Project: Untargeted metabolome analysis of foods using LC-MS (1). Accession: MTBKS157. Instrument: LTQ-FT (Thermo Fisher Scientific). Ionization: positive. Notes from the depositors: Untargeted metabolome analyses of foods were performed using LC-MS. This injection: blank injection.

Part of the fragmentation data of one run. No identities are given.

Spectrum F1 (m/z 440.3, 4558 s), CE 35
175.2 27
207.6 15
377.4 27
393.6 20
411.7 100
417.2 46
422.2 68
423.4 12

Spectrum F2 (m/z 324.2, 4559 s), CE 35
268.3 100

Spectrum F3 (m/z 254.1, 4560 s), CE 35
103.0 5
151.0 40
152.4 11
161.0 38
166.7 29
168.0 32
226.2 13
236.1 100
237.1 18

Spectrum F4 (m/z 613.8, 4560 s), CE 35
182.9 46
338.9 100
413.2 25
415.3 17
506.1 19
595.7 20

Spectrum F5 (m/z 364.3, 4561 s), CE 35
116.9 19
121.0 21
133.2 37
134.9 63
147.2 51
149.1 33
159.2 10
161.1 47
169.2 24
185.2 38
187.1 37
194.9 40
223.9 25
234.4 16
235.5 100
259.4 51
277.4 57
346.1 82

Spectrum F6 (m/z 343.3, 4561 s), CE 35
307.2 3
325.3 100

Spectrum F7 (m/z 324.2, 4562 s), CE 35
212.1 2
268.2 100

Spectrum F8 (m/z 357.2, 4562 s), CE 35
111.1 12
147.1 8
164.9 7
171.1 4
197.3 5
199.1 5
207.0 20
220.3 7
224.2 15
243.2 6
245.3 13
263.2 21
269.4 12
285.0 17
316.2 7
322.1 23
325.4 8
339.3 100

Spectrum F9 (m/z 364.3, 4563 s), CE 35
109.0 9
123.2 12
124.9 51
129.0 12
137.0 33
149.0 35
211.2 28
219.4 10
266.2 18
289.8 39
314.9 33
318.8 16
321.1 37
323.1 14
329.1 33
330.3 23
346.4 100
347.1 68

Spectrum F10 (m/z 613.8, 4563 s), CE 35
155.7 40
395.4 29
423.2 28
482.7 25
577.2 37
581.8 100
595.5 46
596.1 12

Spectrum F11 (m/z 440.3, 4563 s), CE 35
177.1 19
247.2 7
308.0 25
384.3 14
418.1 13
423.2 100
437.4 10

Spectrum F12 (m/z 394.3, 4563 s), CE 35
167.1 7
237.3 17
264.3 10
308.1 22
315.4 16
337.2 41
342.9 15
352.5 53
353.3 8
376.2 22
377.3 100

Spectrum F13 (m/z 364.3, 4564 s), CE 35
119.1 9
135.1 20
150.7 11
153.0 19
185.0 17
189.2 19
193.2 12
205.3 13
227.2 14
277.1 9
308.2 10
311.2 16
313.2 18
329.2 47
333.5 8
334.3 20
346.1 100
347.2 69

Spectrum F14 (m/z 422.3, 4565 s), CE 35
147.3 35
161.2 30
193.2 35
227.0 84
239.0 21
253.3 30
265.3 71
277.4 49
279.2 24
283.2 49
297.5 43
313.0 23
337.3 95
379.1 20
387.2 38
390.9 25
404.3 100
405.1 58

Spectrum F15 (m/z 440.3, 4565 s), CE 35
193.2 27
215.7 17
277.2 53
296.1 39
416.8 33
422.1 73
422.9 100

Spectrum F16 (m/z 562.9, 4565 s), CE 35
179.2 35
196.0 13
349.3 38
418.3 32
453.5 100
545.6 56

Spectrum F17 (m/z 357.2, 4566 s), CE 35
171.2 2
242.1 3
263.3 7
299.3 5
315.9 6
339.4 100
340.4 6

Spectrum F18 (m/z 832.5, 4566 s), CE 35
431.1 93
696.8 59
728.5 59
815.1 100

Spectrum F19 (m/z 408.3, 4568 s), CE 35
133.0 15
147.3 86
183.0 18
219.1 49
247.0 44
257.1 14
299.3 16
300.4 26
319.2 32
323.3 29
340.8 28
355.4 82
364.5 29
373.0 100
377.1 29
386.2 35
390.5 78
391.4 49

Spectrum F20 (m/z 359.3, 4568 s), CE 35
121.2 3
135.2 6
142.9 3
174.9 4
237.1 2
247.3 3
251.2 15
265.2 10
267.3 2
290.9 2
317.9 3
324.1 3
341.2 100
341.9 4

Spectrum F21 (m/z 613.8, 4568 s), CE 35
388.1 69
525.7 38
577.1 59
582.1 100
586.0 65

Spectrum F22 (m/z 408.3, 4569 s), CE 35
224.7 100
391.1 71

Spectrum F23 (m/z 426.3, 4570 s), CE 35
143.2 17
149.0 11
248.0 9
352.2 23
357.3 25
361.1 27
373.2 12
385.3 10
407.8 100
409.0 53

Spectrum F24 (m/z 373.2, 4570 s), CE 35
109.1 6
150.9 6
180.1 5
187.3 5
279.2 11
281.1 18
291.4 6
306.1 8
307.4 13
313.2 25
317.2 12
328.0 5
329.2 5
337.1 28
338.5 23
353.5 9
355.1 100
355.7 19

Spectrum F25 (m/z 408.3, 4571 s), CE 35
170.9 14
265.3 23
266.2 43
279.3 7
323.5 16
341.7 19
349.1 9
355.5 33
359.5 21
367.1 11
372.4 28
390.4 100

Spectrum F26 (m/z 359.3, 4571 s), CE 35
160.9 14
169.1 3
211.3 5
222.1 5
251.4 5
265.2 20
269.1 2
273.5 4
296.4 5
310.5 2
313.2 4
315.4 9
323.5 26
338.6 9
341.3 100
343.2 3

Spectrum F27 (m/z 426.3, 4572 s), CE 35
197.4 20
251.0 17
267.3 34
268.2 13
327.4 17
340.4 14
408.1 100

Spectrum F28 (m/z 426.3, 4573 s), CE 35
123.0 29
169.1 23
291.1 32
295.4 41
298.4 13
356.9 9
364.3 49
385.0 34
390.3 14
391.0 13
407.7 100
408.4 75
409.3 56
415.0 25

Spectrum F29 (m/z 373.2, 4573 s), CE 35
159.1 8
196.8 6
215.3 3
217.4 5
223.2 3
229.3 3
253.3 7
257.0 4
265.0 15
279.5 7
281.4 6
285.3 5
309.3 9
313.3 8
317.3 5
331.0 4
337.3 18
355.2 100

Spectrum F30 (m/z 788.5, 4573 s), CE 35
267.2 12
313.1 17
352.9 14
447.5 27
667.1 16
721.4 9
731.5 8
734.3 23
753.4 28
771.4 100
781.1 4

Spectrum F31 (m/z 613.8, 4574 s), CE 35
415.2 89
425.1 100
566.7 89

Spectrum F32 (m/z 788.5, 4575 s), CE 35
297.3 13
384.8 28
407.1 29
445.1 16
456.4 20
535.2 20
771.2 100

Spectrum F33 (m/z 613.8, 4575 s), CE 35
252.9 49
383.4 100
596.5 28

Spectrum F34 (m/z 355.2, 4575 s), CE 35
157.0 3
187.5 4
285.0 3
314.0 54
327.3 13
328.5 8
333.0 4
337.3 100

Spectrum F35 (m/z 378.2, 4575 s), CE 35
125.2 16
127.2 41
129.1 49
131.1 19
139.0 44
155.1 15
193.2 35
231.7 9
288.9 20
294.8 24
315.7 42
323.2 73
328.6 8
337.4 22
350.3 33
361.2 100

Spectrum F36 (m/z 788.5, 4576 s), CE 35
269.1 17
309.1 7
560.2 23
661.4 12
662.2 7
771.3 100

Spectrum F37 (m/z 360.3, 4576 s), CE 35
106.9 13
169.1 18
195.1 12
199.3 19
219.0 16
223.2 15
225.1 13
237.1 15
252.6 20
253.4 33
265.5 16
275.3 25
293.4 29
311.3 24
325.0 20
329.0 11
342.3 100
343.2 20

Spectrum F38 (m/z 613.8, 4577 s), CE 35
305.7 100
538.4 18
577.4 22
579.3 47

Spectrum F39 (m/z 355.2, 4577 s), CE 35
147.1 19
157.0 4
189.2 10
201.2 7
207.5 4
243.3 6
281.3 22
295.1 3
313.8 34
319.2 3
326.4 6
331.8 12
337.3 100
347.5 7

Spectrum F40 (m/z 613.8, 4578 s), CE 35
512.2 100
596.4 17

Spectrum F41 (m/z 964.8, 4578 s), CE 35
415.8 47
835.0 100
946.2 90
947.0 29

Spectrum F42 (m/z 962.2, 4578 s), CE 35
256.7 21
524.4 100
528.5 17
535.3 41

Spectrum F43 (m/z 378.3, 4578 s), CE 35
110.1 100
197.1 62
240.3 30
288.9 11
292.1 51
302.2 15
320.1 18
325.1 88
360.9 44

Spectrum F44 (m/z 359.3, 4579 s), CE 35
167.0 25
195.4 35
197.1 17
200.1 11
209.0 31
211.2 20
229.4 11
248.4 32
249.2 13
251.2 29
257.2 13
275.1 60
293.3 13
297.0 13
311.0 31
325.1 17
342.4 100
343.2 36

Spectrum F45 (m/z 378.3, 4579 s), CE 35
118.5 23
125.0 15
133.1 13
155.3 4
177.2 9
188.8 10
191.1 6
215.1 10
251.1 12
274.1 5
277.1 9
320.4 7
327.2 9
342.4 17
343.4 13
347.8 16
360.5 100
361.3 22

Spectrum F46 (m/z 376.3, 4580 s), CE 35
191.1 21
199.0 12
226.7 20
228.2 27
277.3 74
281.4 40
295.1 54
319.3 100
326.9 23
341.4 42
357.4 38
358.4 13
359.1 22
361.4 12

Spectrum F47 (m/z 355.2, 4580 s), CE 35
180.0 6
220.9 3
243.3 2
255.2 7
266.9 2
271.4 7
313.3 6
314.0 16
319.3 12
323.5 5
327.3 6
337.4 100

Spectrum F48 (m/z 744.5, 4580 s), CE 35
225.4 6
279.2 5
333.5 4
489.0 4
639.0 9
667.9 4
727.4 100

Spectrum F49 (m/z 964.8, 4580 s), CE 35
333.8 39
428.8 40
595.4 91
946.6 100

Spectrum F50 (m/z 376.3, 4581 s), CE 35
144.9 5
175.5 13
181.0 13
230.5 15
272.0 8
278.1 17
283.4 6
284.2 7
319.3 20
328.5 28
335.3 8
341.5 100
358.4 17
359.2 40

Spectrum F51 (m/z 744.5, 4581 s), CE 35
219.3 8
265.1 13
269.0 4
295.0 14
299.2 9
309.0 7
396.6 12
397.2 8
441.0 8
489.0 24
590.9 13
623.1 13
683.4 17
710.3 11
727.2 100
727.8 31

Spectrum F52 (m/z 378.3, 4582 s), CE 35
108.9 44
145.1 49
153.1 100
161.2 45
165.1 48
219.2 39
248.3 37
264.0 29
283.4 53
289.3 46
343.0 75
359.7 25
361.1 66

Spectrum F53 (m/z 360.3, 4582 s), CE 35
144.3 18
153.0 25
175.0 12
187.0 19
225.1 17
233.1 9
251.4 23
252.3 9
265.2 7
270.3 14
275.5 31
292.4 20
325.3 14
329.4 52
342.5 100
343.3 35
344.1 13

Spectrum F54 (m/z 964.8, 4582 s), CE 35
483.6 100
516.0 34
907.0 27
947.3 66

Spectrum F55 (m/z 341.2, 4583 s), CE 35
123.2 2
132.8 3
175.1 6
247.2 6
253.1 2
295.3 4
305.2 3
307.1 3
323.3 100
324.4 3
341.1 5

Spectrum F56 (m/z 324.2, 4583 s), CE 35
212.0 4
268.3 100

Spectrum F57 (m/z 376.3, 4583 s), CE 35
155.3 5
166.9 33
185.0 15
227.2 9
261.2 19
277.3 37
278.2 21
284.3 5
313.4 19
318.3 8
319.1 45
327.3 13
341.0 100
343.9 20
354.0 33
358.1 29
359.3 55
360.6 27

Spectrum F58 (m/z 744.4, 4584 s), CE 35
225.2 12
590.3 23
722.4 49
727.2 100

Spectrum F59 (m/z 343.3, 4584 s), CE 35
307.2 5
325.2 100

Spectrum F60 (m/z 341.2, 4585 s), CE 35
115.0 3
142.8 4
158.4 8
161.3 3
211.1 2
245.3 6
297.3 7
305.3 5
321.2 5
323.3 100
326.3 3

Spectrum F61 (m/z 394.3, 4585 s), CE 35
148.9 51
241.3 49
319.1 79
341.2 100

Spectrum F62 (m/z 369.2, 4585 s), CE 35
114.1 71
185.2 35
193.2 46
221.1 11
222.1 100
231.1 15
238.0 28
241.3 48
279.3 26
309.4 26
322.1 17
327.1 62
351.5 96

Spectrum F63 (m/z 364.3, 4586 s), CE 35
118.8 9
121.0 10
133.0 13
147.1 12
151.1 20
155.0 32
165.1 15
191.1 11
223.2 16
224.9 9
257.4 21
259.6 9
275.2 10
293.2 9
328.6 31
329.3 18
346.1 100
347.0 26

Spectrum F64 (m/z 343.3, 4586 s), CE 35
269.4 3
307.4 2
325.3 100

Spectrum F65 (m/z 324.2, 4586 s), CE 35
212.2 10
245.5 4
268.2 100

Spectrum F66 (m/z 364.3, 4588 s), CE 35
107.1 18
118.9 50
125.1 42
137.9 7
138.9 20
143.0 6
155.2 7
214.4 26
219.0 7
251.2 29
328.9 8
346.2 100
347.1 11

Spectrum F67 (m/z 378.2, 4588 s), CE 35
135.1 35
144.4 32
169.1 28
360.3 96
361.1 100

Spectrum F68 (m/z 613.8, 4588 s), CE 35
550.2 69
562.5 16
595.4 100
596.1 74

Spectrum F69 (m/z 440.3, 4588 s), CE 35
137.1 100
237.4 27
261.3 27
276.9 57
295.5 41
339.5 52
348.2 27
375.6 22
393.1 84
394.3 68
404.8 77
430.9 71

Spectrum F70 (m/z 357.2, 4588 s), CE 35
133.1 69
157.1 19
161.0 15
209.0 33
209.9 35
267.1 70
305.4 24
308.1 13
321.2 25
339.3 100

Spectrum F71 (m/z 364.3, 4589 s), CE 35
105.0 25
106.9 22
109.0 31
122.9 20
155.1 18
157.1 86
163.2 15
175.1 55
192.9 18
259.1 12
277.3 37
320.9 43
327.5 100
333.1 27
346.2 91

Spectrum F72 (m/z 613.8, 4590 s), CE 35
353.2 19
409.7 100
595.0 12

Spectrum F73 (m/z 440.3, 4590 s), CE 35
127.9 19
131.4 35
134.9 47
135.8 21
149.1 27
241.5 22
266.7 17
268.1 31
353.5 100
391.1 24
405.4 45
412.8 43
422.2 40

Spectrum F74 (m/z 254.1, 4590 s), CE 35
151.0 64
165.3 31
175.9 47
195.1 22
212.9 48
217.2 78
218.2 34
223.2 41
225.9 22
227.2 100
235.2 49
237.2 50
254.0 80
